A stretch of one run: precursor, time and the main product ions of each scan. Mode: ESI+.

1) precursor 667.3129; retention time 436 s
607.2913 / 100.0
667.3125 / 37.4
608.2944 / 27.5
461.2309 / 9.0
460.2249 / 8.0
593.2762 / 6.5
533.2560 / 6.1
459.2174 / 5.4
473.2338 / 4.9
487.2505 / 4.3

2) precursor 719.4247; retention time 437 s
719.4243 / 100.0
441.2361 / 18.8
370.1991 / 8.6
442.2395 / 2.6
94.0266 / 1.4
371.2029 / 1.0
663.3645 / 0.9
163.0480 / 0.9
301.1776 / 0.8
159.0769 / 0.6

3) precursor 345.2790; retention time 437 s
69.0704 / 100.0
133.1010 / 87.0
119.0856 / 79.8
95.0858 / 78.5
81.0704 / 71.1
107.0857 / 64.0
147.1167 / 63.5
121.1011 / 62.4
109.1014 / 59.9
93.0702 / 55.4

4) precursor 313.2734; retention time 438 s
57.0706 / 100.0
71.0861 / 74.2
85.1016 / 46.9
95.0859 / 35.5
57.0342 / 29.6
81.0703 / 26.6
83.0860 / 20.2
109.1015 / 18.3
69.0705 / 18.3
67.0548 / 14.6

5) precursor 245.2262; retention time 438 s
245.2262 / 100.0
175.1481 / 49.2
189.1637 / 49.0
109.1014 / 44.3
95.0859 / 42.8
163.1480 / 40.2
121.1013 / 39.7
123.1169 / 38.9
135.1168 / 38.1
107.0858 / 36.8

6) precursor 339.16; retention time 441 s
191.0009 / 100.0
176.9853 / 48.8
187.0060 / 33.2
172.9903 / 22.4
205.0166 / 21.2
201.0216 / 19.6
159.0113 / 19.2
227.0374 / 18.7
169.0316 / 18.0
189.0055 / 17.9

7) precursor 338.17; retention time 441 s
189.0055 / 100.0
174.9899 / 53.3
191.0007 / 47.0
185.0106 / 35.8
170.9948 / 25.7
176.9854 / 25.2
203.0210 / 24.5
169.0156 / 22.7
157.0156 / 21.5
225.0417 / 19.1

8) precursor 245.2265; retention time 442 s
245.2265 / 100.0
133.1013 / 71.7
95.0860 / 59.1
161.1325 / 58.5
147.1169 / 57.6
175.1482 / 49.5
81.0704 / 48.9
119.0858 / 46.8
121.1014 / 45.1
107.0859 / 38.3

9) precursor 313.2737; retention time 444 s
57.0706 / 100.0
71.0861 / 76.4
85.1016 / 47.3
95.0859 / 37.5
57.0342 / 31.8
81.0704 / 24.9
83.0860 / 22.9
109.1014 / 18.0
69.0705 / 16.9
67.0548 / 13.4

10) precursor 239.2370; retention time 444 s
57.0706 / 100.0
95.0859 / 64.5
71.0861 / 63.7
81.0704 / 43.1
67.0549 / 34.0
85.1017 / 28.7
83.0860 / 27.2
109.1014 / 23.3
69.0705 / 21.4
55.0550 / 14.5

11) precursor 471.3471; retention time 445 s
369.3150 / 100.0
411.3257 / 63.1
370.3184 / 20.9
412.3295 / 17.0
393.3149 / 16.7
351.3047 / 15.8
95.0859 / 9.9
123.1170 / 9.3
109.1014 / 8.3
121.1012 / 7.8

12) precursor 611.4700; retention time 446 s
81.0704 / 100.0
95.0859 / 93.6
93.0703 / 74.2
67.0548 / 72.7
121.1013 / 58.5
107.0858 / 57.8
133.1012 / 55.4
119.0857 / 51.8
109.1014 / 49.6
147.1168 / 46.8

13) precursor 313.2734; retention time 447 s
57.0705 / 100.0
71.0860 / 75.4
85.1015 / 51.1
95.0858 / 41.9
57.0341 / 34.4
81.0703 / 27.2
83.0859 / 23.5
109.1012 / 18.6
69.0704 / 18.0
67.0548 / 17.1

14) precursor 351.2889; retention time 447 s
95.0858 / 100.0
81.0703 / 98.6
73.0653 / 72.8
67.0548 / 67.5
109.1013 / 65.7
123.1168 / 38.7
93.0701 / 24.0
55.0549 / 21.4
121.1012 / 20.1
135.1167 / 19.8

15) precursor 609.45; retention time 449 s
81.0704 / 100.0
95.0859 / 95.4
67.0548 / 79.9
93.0703 / 79.1
107.0858 / 60.7
145.1012 / 57.9
109.1015 / 52.6
119.0856 / 51.2
79.0547 / 50.4
159.1167 / 47.3

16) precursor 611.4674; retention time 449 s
95.0859 / 100.0
81.0704 / 93.6
93.0703 / 68.6
67.0549 / 67.0
133.1012 / 57.8
119.0858 / 56.0
107.0858 / 55.8
121.1014 / 53.3
147.1168 / 51.3
109.1015 / 48.0

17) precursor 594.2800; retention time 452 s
533.2551 / 100.0
534.2580 / 61.5
594.2791 / 53.6
461.2316 / 18.0
460.2252 / 13.1
505.2207 / 8.4
535.2614 / 7.7
462.2365 / 6.7
447.2157 / 5.2
506.2220 / 4.6

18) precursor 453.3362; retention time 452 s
453.3369 / 100.0
435.3267 / 83.8
95.0861 / 43.9
417.3160 / 38.1
121.1016 / 35.3
81.0705 / 30.4
407.3322 / 29.8
109.1016 / 28.2
395.2948 / 25.1
436.3306 / 24.2

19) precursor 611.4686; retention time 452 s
81.0706 / 100.0
95.0862 / 93.6
93.0705 / 72.5
67.0550 / 72.1
147.1172 / 63.3
133.1015 / 61.2
121.1017 / 54.3
109.1018 / 53.9
107.0861 / 52.2
145.1015 / 52.1

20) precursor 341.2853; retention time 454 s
95.0863 / 100.0
109.1017 / 90.2
149.1329 / 84.0
135.1173 / 83.9
121.1018 / 82.0
107.0861 / 71.3
123.1174 / 61.2
81.0706 / 60.6
85.0656 / 55.4
147.1173 / 48.4

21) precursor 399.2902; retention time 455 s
381.2791 / 100.0
81.0705 / 50.5
95.0860 / 43.8
93.0704 / 35.8
145.1014 / 33.2
159.1171 / 31.9
107.0859 / 30.9
67.0549 / 30.7
131.0858 / 29.4
171.1170 / 27.7

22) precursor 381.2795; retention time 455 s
381.2786 / 100.0
183.1169 / 47.8
197.1327 / 46.0
95.0860 / 41.3
81.0705 / 41.2
169.1013 / 37.7
171.1170 / 30.1
211.1483 / 29.9
225.1639 / 28.5
363.2686 / 27.6

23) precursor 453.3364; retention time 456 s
453.3359 / 100.0
95.0859 / 93.8
340.2760 / 80.8
109.1014 / 71.4
81.0704 / 69.2
137.1325 / 63.0
121.1013 / 59.4
107.0858 / 50.0
123.1168 / 44.4
135.1169 / 37.6

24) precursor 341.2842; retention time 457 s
95.0858 / 100.0
135.1166 / 96.4
109.1012 / 92.2
107.0856 / 89.1
121.1011 / 86.7
149.1323 / 86.0
123.1168 / 66.0
133.1010 / 54.5
81.0703 / 54.3
85.0651 / 52.2

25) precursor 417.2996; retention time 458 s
95.0859 / 100.0
81.0703 / 91.8
93.0703 / 77.2
109.1014 / 67.0
63.9845 / 59.3
67.0549 / 52.7
107.0858 / 52.4
133.1012 / 51.9
119.0856 / 48.4
121.1014 / 48.3

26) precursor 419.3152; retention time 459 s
81.0704 / 100.0
95.0859 / 98.5
123.0805 / 62.5
67.0548 / 20.8
109.1014 / 13.5
79.0547 / 12.6
97.0651 / 12.1
107.0858 / 9.5
123.1168 / 9.2
93.0702 / 9.0

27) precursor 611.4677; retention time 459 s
81.0703 / 100.0
95.0859 / 94.4
93.0702 / 84.4
67.0548 / 66.5
121.1014 / 62.7
107.0857 / 60.4
119.0857 / 53.5
145.1010 / 51.7
133.1012 / 51.2
109.1014 / 50.6

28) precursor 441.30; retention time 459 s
95.0859 / 100.0
109.1014 / 81.2
121.1014 / 73.9
107.0858 / 65.2
81.0704 / 61.8
135.1168 / 61.8
191.1792 / 52.3
119.0857 / 47.6
147.1168 / 43.0
133.1013 / 39.8

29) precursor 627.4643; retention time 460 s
81.0704 / 100.0
67.0549 / 96.0
95.0859 / 95.1
93.0703 / 86.8
107.0859 / 82.3
79.0548 / 68.7
121.1014 / 65.9
109.1015 / 65.3
119.0857 / 61.2
149.0962 / 57.8

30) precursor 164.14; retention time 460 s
164.1432 / 100.0
113.9638 / 73.4
131.9742 / 21.4
72.9376 / 19.1
90.9481 / 8.4
107.0857 / 3.3
133.9538 / 1.7
114.9664 / 1.6
99.9482 / 1.5
135.1041 / 1.5

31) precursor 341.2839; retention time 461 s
95.0859 / 100.0
109.1014 / 85.9
149.1325 / 83.1
135.1169 / 82.1
121.1014 / 70.6
107.0858 / 67.8
123.1170 / 52.8
133.1012 / 50.5
85.0652 / 46.3
81.0704 / 45.9

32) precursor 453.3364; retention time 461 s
453.3367 / 100.0
435.3261 / 67.4
95.0859 / 46.9
297.1847 / 43.6
407.3340 / 32.6
109.1014 / 27.2
81.0704 / 25.3
121.1011 / 24.1
229.1224 / 23.5
137.1324 / 20.7

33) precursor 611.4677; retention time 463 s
95.0859 / 100.0
81.0704 / 95.4
67.0549 / 75.4
93.0703 / 67.1
119.0858 / 63.3
145.1011 / 61.6
133.1014 / 60.3
121.1014 / 59.2
107.0858 / 53.7
109.1015 / 52.4

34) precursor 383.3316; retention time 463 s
95.0858 / 100.0
119.0857 / 91.1
81.0703 / 80.9
161.1324 / 73.7
105.0701 / 70.8
121.1012 / 69.7
109.1014 / 68.2
175.1481 / 63.6
135.1168 / 62.1
133.1011 / 59.6

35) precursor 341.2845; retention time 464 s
135.1168 / 100.0
95.0859 / 89.9
149.1324 / 89.1
109.1015 / 87.5
107.0858 / 80.2
121.1014 / 71.5
123.1169 / 56.8
81.0704 / 55.0
147.1169 / 52.0
85.0652 / 47.2

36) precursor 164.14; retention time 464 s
164.1434 / 100.0
113.9639 / 77.1
131.9743 / 21.6
72.9377 / 20.7
90.9481 / 7.8
107.0858 / 2.8
140.9845 / 2.5
99.9485 / 1.8
114.9668 / 1.7
154.9900 / 1.6

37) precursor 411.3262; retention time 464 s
95.0859 / 100.0
121.1014 / 98.0
107.0859 / 75.2
109.1015 / 70.5
133.1013 / 63.4
135.1169 / 51.3
324.2809 / 50.2
81.0704 / 48.5
119.0857 / 46.1
201.1638 / 42.0

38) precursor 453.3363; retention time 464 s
203.1793 / 100.0
95.0859 / 90.3
453.3340 / 78.7
109.1013 / 63.9
107.0857 / 55.8
121.1012 / 54.8
133.1011 / 54.7
435.3248 / 54.0
119.0855 / 53.3
135.1167 / 40.6

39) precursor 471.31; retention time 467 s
93.0701 / 100.0
379.2627 / 91.0
95.0857 / 86.4
81.0703 / 75.9
133.1009 / 58.3
79.0546 / 57.0
121.1012 / 55.5
105.0700 / 53.7
171.1163 / 51.9
107.0856 / 51.4

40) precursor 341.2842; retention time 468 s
95.0861 / 100.0
109.1016 / 98.9
135.1170 / 86.8
149.1327 / 84.8
121.1015 / 83.8
107.0859 / 68.8
81.0705 / 62.1
123.1171 / 57.4
187.1483 / 50.7
85.0654 / 47.1

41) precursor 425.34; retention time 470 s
95.0860 / 100.0
109.1016 / 94.2
121.1014 / 63.5
123.1171 / 59.7
107.0860 / 58.5
81.0705 / 53.3
133.1015 / 48.9
69.0706 / 47.1
135.1171 / 42.5
161.1327 / 40.4

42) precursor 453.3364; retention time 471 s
121.1015 / 100.0
95.0859 / 84.6
109.1015 / 72.7
107.0860 / 54.2
453.3352 / 50.4
119.0858 / 45.2
435.3248 / 41.5
133.1015 / 40.0
203.1798 / 39.2
147.1167 / 38.0

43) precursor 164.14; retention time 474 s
113.9639 / 100.0
164.1433 / 96.4
72.9377 / 28.2
131.9743 / 24.6
90.9481 / 9.6
107.0858 / 2.5
99.9483 / 2.2
114.9651 / 2.1

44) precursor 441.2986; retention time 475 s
95.0860 / 100.0
109.1016 / 94.3
121.1015 / 73.0
81.0705 / 60.2
135.1171 / 52.9
123.1171 / 50.1
107.0860 / 49.5
149.1327 / 41.6
147.1169 / 40.4
133.1014 / 38.6

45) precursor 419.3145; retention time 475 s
95.0860 / 100.0
81.0705 / 96.6
93.0704 / 91.4
119.0859 / 71.6
133.1014 / 68.3
107.0860 / 66.7
69.0705 / 64.9
171.1171 / 64.6
121.1015 / 59.8
109.1015 / 56.5

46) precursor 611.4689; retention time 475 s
81.0704 / 100.0
95.0859 / 96.1
67.0548 / 78.2
93.0703 / 74.1
121.1013 / 60.3
119.0856 / 60.2
133.1013 / 56.5
107.0859 / 55.8
145.1011 / 53.7
147.1167 / 53.1

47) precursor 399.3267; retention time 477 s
95.0859 / 100.0
81.0704 / 96.9
109.1014 / 86.4
107.0859 / 72.9
121.1014 / 59.8
93.0703 / 58.8
135.1169 / 49.9
69.0705 / 49.6
147.1169 / 44.6
133.1013 / 42.2

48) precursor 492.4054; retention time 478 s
81.0704 / 100.0
109.1016 / 93.8
95.0860 / 81.4
107.0860 / 76.3
67.0549 / 74.9
93.0704 / 73.7
197.1171 / 54.0
69.0706 / 49.6
63.9835 / 46.5
121.1014 / 40.3

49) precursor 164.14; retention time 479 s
164.1431 / 100.0
113.9637 / 77.1
131.9741 / 21.9
72.9376 / 21.0
90.9480 / 8.0
107.0857 / 2.1
99.9482 / 1.9
115.9429 / 1.8
114.9656 / 1.7
154.9899 / 1.6

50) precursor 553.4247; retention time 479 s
95.0860 / 100.0
81.0705 / 82.4
145.1013 / 62.7
67.0549 / 59.2
107.0859 / 57.6
119.0859 / 54.2
69.0705 / 53.4
109.1016 / 52.8
171.1169 / 52.7
133.1013 / 50.7

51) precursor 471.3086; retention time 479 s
95.0861 / 100.0
109.1014 / 84.6
229.1201 / 79.2
203.1044 / 78.2
107.0859 / 72.4
81.0704 / 69.4
271.1670 / 67.3
121.1015 / 61.3
93.0703 / 54.2
133.1013 / 49.4

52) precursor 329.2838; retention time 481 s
109.1013 / 100.0
95.0859 / 97.3
81.0703 / 79.6
107.0858 / 55.4
121.1013 / 49.4
119.0856 / 48.9
123.1168 / 47.1
135.1166 / 43.9
147.1167 / 41.5
163.1479 / 41.2

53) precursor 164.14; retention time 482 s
164.1434 / 100.0
113.9640 / 57.6
131.9744 / 16.2
72.9377 / 15.5
90.9481 / 5.5
107.0860 / 1.7
122.0714 / 1.5
154.9901 / 1.4
135.1042 / 1.4
99.9485 / 1.3

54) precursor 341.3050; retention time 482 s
57.0707 / 100.0
71.0862 / 79.7
85.1018 / 47.4
95.0861 / 39.8
57.0343 / 28.1
81.0705 / 25.6
69.0706 / 19.0
83.0862 / 17.9
109.1016 / 17.5
97.1017 / 14.8

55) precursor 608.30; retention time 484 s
548.2738 / 100.0
547.2707 / 95.4
608.2948 / 53.7
461.2317 / 21.8
460.2241 / 14.4
549.2770 / 14.0
462.2361 / 10.7
473.2347 / 4.5
474.2390 / 4.2
576.2685 / 4.0

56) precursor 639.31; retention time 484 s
560.2744 / 100.0
561.2775 / 42.9
474.2372 / 22.0
588.2684 / 20.2
283.2632 / 16.6
311.2944 / 16.0
486.2383 / 11.3
589.2718 / 10.5
559.2712 / 8.9
550.2911 / 8.6

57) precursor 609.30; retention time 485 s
548.2739 / 100.0
549.2768 / 41.3
609.2975 / 24.9
462.2357 / 17.4
461.2288 / 14.6
547.2731 / 7.2
460.2208 / 5.2
463.2404 / 5.0
550.2788 / 4.4
474.2376 / 4.3

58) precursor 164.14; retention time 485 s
164.1436 / 100.0
113.9641 / 44.9
131.9745 / 11.9
72.9378 / 11.6
90.9482 / 4.0
122.0717 / 2.2
107.0859 / 1.5
81.0454 / 1.3
54.0346 / 1.2
135.1043 / 1.2

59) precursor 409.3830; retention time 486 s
95.0858 / 100.0
109.1014 / 83.0
137.1324 / 64.9
81.0703 / 53.6
121.1012 / 42.1
123.1169 / 37.9
229.1949 / 28.9
135.1167 / 27.9
107.0857 / 27.3
149.1324 / 26.5

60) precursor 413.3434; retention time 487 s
135.1170 / 100.0
81.0705 / 91.5
95.0861 / 64.0
107.0860 / 50.8
121.1016 / 49.9
93.0704 / 45.2
109.1016 / 43.7
69.0706 / 31.1
163.1483 / 31.0
149.1327 / 28.1

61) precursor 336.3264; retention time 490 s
336.3263 / 100.0
72.0814 / 93.4
98.0605 / 79.4
140.1072 / 10.6
55.0550 / 9.6
154.1228 / 9.4
168.1383 / 6.9
70.0658 / 5.6
83.0861 / 5.5
69.0706 / 5.4

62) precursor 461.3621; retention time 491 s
95.0859 / 100.0
81.0704 / 90.5
109.1013 / 67.6
121.1012 / 64.0
107.0858 / 57.0
135.1168 / 54.6
93.0702 / 51.9
67.0548 / 48.2
119.0856 / 42.7
69.0704 / 42.5

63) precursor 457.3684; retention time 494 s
411.3624 / 100.0
95.0859 / 58.1
243.2107 / 55.5
137.1325 / 55.4
175.1481 / 44.5
439.3574 / 34.8
109.1014 / 32.2
123.1169 / 28.2
301.2163 / 27.2
81.0704 / 26.5

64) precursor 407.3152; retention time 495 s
179.1064 / 100.0
133.1011 / 50.2
161.0959 / 49.6
107.0857 / 41.1
135.1167 / 22.2
93.0702 / 19.8
121.0648 / 12.8
109.1013 / 9.3
95.0858 / 8.6
180.1097 / 8.3

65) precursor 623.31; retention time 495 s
562.2895 / 100.0
563.2922 / 36.9
462.2356 / 16.3
623.3132 / 16.1
534.2551 / 13.9
461.2296 / 12.7
594.2768 / 10.7
561.2886 / 6.8
460.2215 / 6.1
474.2364 / 4.8

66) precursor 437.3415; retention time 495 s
217.1222 / 100.0
149.0960 / 91.5
199.1116 / 68.1
353.2838 / 62.5
161.0961 / 47.1
95.0859 / 44.2
437.3408 / 31.2
137.1323 / 29.2
81.0703 / 26.0
109.1014 / 22.1

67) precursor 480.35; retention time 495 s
480.3528 / 100.0
95.0860 / 3.3
64.0170 / 2.4
81.0703 / 2.3
93.0701 / 1.8
109.1014 / 1.6
121.1015 / 1.6
381.2779 / 1.6
89.0603 / 1.6
69.0704 / 1.4

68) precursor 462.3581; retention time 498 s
93.0702 / 100.0
79.0547 / 85.6
95.0859 / 74.0
81.0703 / 71.0
139.0751 / 53.2
109.1013 / 53.0
107.0858 / 41.7
83.0861 / 37.9
121.1013 / 37.5
123.1169 / 35.4

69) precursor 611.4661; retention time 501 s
311.2943 / 100.0
81.0703 / 63.7
95.0859 / 62.8
93.0703 / 47.7
67.0548 / 46.4
119.0857 / 37.7
107.0857 / 37.2
133.1012 / 34.9
109.1014 / 34.4
312.2976 / 33.6

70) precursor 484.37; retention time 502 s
484.3694 / 100.0
63.9852 / 8.8
93.0705 / 0.8
81.0704 / 0.8

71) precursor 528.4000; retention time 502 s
528.3951 / 100.0
243.1192 / 2.9
81.0705 / 2.2
107.0857 / 1.9
67.0548 / 1.8
89.0601 / 1.8
95.0858 / 1.7
93.0703 / 1.6
121.1013 / 1.4
105.0702 / 1.3

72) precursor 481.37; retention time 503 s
481.3652 / 100.0
89.0601 / 27.0
133.0856 / 8.4
95.0858 / 8.3
121.1011 / 8.1
81.0704 / 7.7
69.0704 / 7.7
109.1014 / 7.6
57.0706 / 6.6
107.0860 / 6.1

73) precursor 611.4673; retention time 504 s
311.2945 / 100.0
81.0704 / 72.4
95.0859 / 66.1
67.0548 / 51.0
93.0703 / 47.9
109.1015 / 41.6
107.0859 / 39.8
121.1014 / 39.2
133.1012 / 38.9
159.1168 / 37.1

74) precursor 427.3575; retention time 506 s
427.3560 / 100.0
95.0858 / 68.2
109.1014 / 55.9
409.3461 / 49.1
81.0703 / 44.8
107.0858 / 39.1
121.1013 / 39.0
123.1170 / 38.6
147.1165 / 37.3
69.0705 / 32.6

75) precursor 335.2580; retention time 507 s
81.0704 / 100.0
67.0548 / 97.0
95.0859 / 94.4
93.0703 / 53.1
109.1014 / 42.9
79.0547 / 36.2
69.0704 / 30.5
121.1013 / 29.0
107.0858 / 28.7
57.0342 / 28.7

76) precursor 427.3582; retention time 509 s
427.3564 / 100.0
95.0859 / 67.9
109.1015 / 51.1
121.1014 / 48.9
409.3463 / 47.8
63.9270 / 43.4
81.0704 / 41.0
107.0857 / 38.4
135.1167 / 30.2
123.1170 / 29.3

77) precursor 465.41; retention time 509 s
95.0860 / 100.0
81.0704 / 98.8
109.1015 / 70.5
121.1014 / 67.7
139.0754 / 64.4
69.0705 / 59.3
107.0859 / 56.3
135.1168 / 53.6
57.0706 / 46.6
93.0703 / 44.9

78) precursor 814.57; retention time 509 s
535.2700 / 100.0
536.2736 / 52.8
534.2629 / 21.6
507.2772 / 8.8
461.2339 / 7.1
537.2775 / 5.9
462.2374 / 5.7
447.2171 / 3.8
508.2800 / 3.8
81.0703 / 3.5

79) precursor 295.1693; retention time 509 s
295.1691 / 100.0
277.1589 / 73.4
225.1273 / 57.2
188.1199 / 54.0
267.1742 / 44.8
185.1326 / 44.1
207.1168 / 43.7
69.0705 / 41.4
197.1325 / 37.4
183.1163 / 35.6

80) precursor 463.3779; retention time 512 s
139.0753 / 100.0
57.0706 / 47.4
127.0754 / 46.4
71.0861 / 41.7
85.1016 / 27.1
69.0705 / 25.6
83.0860 / 23.0
95.0859 / 22.3
97.1016 / 18.6
81.0704 / 18.0

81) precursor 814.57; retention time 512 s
535.2702 / 100.0
536.2737 / 50.0
534.2628 / 24.6
507.2775 / 8.0
461.2329 / 7.2
462.2388 / 6.2
537.2772 / 5.6
447.2170 / 4.7
508.2794 / 4.6
448.2198 / 2.5

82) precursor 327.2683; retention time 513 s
109.1015 / 100.0
121.1013 / 82.2
107.0858 / 75.1
95.0859 / 59.0
133.1013 / 54.6
123.1170 / 38.0
119.0859 / 34.4
93.0704 / 34.1
175.1481 / 33.2
147.1167 / 29.0

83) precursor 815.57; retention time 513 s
536.2734 / 100.0
535.2692 / 65.7
537.2766 / 31.8
534.2633 / 12.8
508.2804 / 9.1
462.2375 / 8.2
461.2332 / 4.7
463.2393 / 4.5
507.2846 / 4.2
448.2193 / 4.2

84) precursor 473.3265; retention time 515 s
93.0704 / 100.0
81.0704 / 75.6
95.0860 / 74.2
67.0549 / 55.8
381.2791 / 48.0
79.0548 / 46.3
121.1014 / 44.8
107.0859 / 40.7
109.1015 / 36.1
131.0855 / 34.2

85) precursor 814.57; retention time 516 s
535.2698 / 100.0
536.2734 / 50.2
534.2626 / 23.0
461.2341 / 8.5
507.2783 / 7.8
537.2763 / 5.8
462.2379 / 5.6
508.2790 / 4.1
447.2176 / 3.8
435.2538 / 2.8

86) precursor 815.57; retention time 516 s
536.2731 / 100.0
535.2687 / 69.7
537.2763 / 32.3
534.2624 / 12.3
508.2796 / 9.9
462.2365 / 7.6
461.2336 / 5.0
448.2206 / 4.5
507.2841 / 4.3
463.2404 / 3.9

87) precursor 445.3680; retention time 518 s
137.0596 / 100.0
57.0706 / 69.8
69.0705 / 50.2
71.0861 / 48.4
151.0753 / 40.8
83.0859 / 37.6
417.3726 / 37.3
165.0907 / 28.0
95.0859 / 27.6
85.1016 / 27.4

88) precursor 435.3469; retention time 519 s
179.1065 / 100.0
133.1011 / 49.0
161.0960 / 47.1
107.0858 / 38.6
93.0703 / 16.5
135.1168 / 16.1
121.0649 / 12.8
180.1100 / 7.0
105.0701 / 4.8
119.0857 / 4.4

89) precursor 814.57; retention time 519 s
535.2711 / 100.0
536.2746 / 48.6
534.2640 / 23.6
507.2789 / 7.8
461.2347 / 7.8
537.2775 / 6.0
462.2389 / 5.4
447.2182 / 4.9
508.2818 / 3.7
448.2226 / 2.6

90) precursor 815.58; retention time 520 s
536.2733 / 100.0
535.2690 / 67.1
537.2764 / 32.5
534.2629 / 12.2
508.2802 / 9.6
462.2370 / 8.6
461.2330 / 4.7
448.2201 / 4.6
507.2840 / 3.9
463.2395 / 3.8

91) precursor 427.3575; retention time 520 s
95.0859 / 100.0
109.1013 / 92.9
81.0703 / 57.1
121.1012 / 51.3
135.1167 / 48.6
107.0858 / 42.9
123.1169 / 41.4
149.1324 / 40.4
69.0705 / 40.0
165.0912 / 32.3

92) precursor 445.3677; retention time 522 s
139.0753 / 100.0
69.0705 / 82.5
83.0860 / 68.2
57.0706 / 60.1
95.0859 / 59.4
81.0704 / 50.3
97.1015 / 49.8
71.0861 / 44.4
165.0910 / 38.2
109.1015 / 35.3

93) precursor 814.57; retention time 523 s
535.2701 / 100.0
536.2736 / 50.7
534.2628 / 23.3
461.2332 / 8.6
507.2787 / 8.2
537.2766 / 6.5
462.2375 / 6.0
447.2175 / 4.9
508.2802 / 4.5
435.2532 / 2.7

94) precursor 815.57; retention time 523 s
536.2730 / 100.0
535.2687 / 68.8
537.2762 / 31.2
534.2623 / 12.3
508.2800 / 9.6
462.2364 / 8.9
507.2812 / 5.1
461.2327 / 4.9
448.2207 / 4.7
463.2408 / 3.3

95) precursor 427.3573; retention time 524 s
95.0859 / 100.0
109.1014 / 95.3
121.1014 / 92.3
123.1170 / 56.4
107.0858 / 54.4
137.1325 / 48.5
135.1168 / 47.1
81.0704 / 39.7
149.1326 / 38.3
133.1013 / 34.7

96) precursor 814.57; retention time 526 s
535.2699 / 100.0
536.2734 / 52.1
534.2626 / 24.6
461.2328 / 8.1
507.2769 / 8.0
462.2371 / 6.0
537.2767 / 5.4
447.2169 / 4.7
508.2795 / 3.8
435.2533 / 2.6

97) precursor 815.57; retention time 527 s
536.2736 / 100.0
535.2694 / 68.5
537.2766 / 29.8
534.2633 / 12.8
508.2793 / 8.6
462.2373 / 7.8
461.2344 / 5.0
448.2201 / 4.1
507.2844 / 4.0
463.2401 / 3.0

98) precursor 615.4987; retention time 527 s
81.0704 / 100.0
95.0860 / 82.4
89.0602 / 78.7
67.0548 / 62.1
121.1013 / 56.4
109.1015 / 55.4
93.0704 / 55.1
107.0857 / 51.3
69.0706 / 51.2
83.0860 / 49.2

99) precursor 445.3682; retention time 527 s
137.0598 / 100.0
57.0706 / 74.8
177.0910 / 74.2
69.0705 / 71.8
71.0861 / 63.8
179.0703 / 53.8
83.0862 / 48.8
139.0757 / 43.3
151.0753 / 43.1
95.0860 / 35.5

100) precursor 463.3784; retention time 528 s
177.0910 / 100.0
57.0706 / 59.2
139.0753 / 57.8
137.0598 / 55.1
69.0705 / 52.9
71.0862 / 43.8
97.1017 / 42.1
83.0859 / 40.0
445.3654 / 34.4
95.0860 / 34.3

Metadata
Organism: Euphorbiaceae
Mass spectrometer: Q-Exactive Plus
Study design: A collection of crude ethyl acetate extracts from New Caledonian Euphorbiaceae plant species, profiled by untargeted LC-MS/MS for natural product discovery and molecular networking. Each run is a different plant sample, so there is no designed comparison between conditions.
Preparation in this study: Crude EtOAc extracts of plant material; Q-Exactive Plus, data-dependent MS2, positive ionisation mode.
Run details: material: plant crude extract; extract: ethyl acetate; method: Q-Exactive Plus, ddMS2, positive mode; setting: New Caledonia
Data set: New Caledonian Euphorbiaceae part1
Accession: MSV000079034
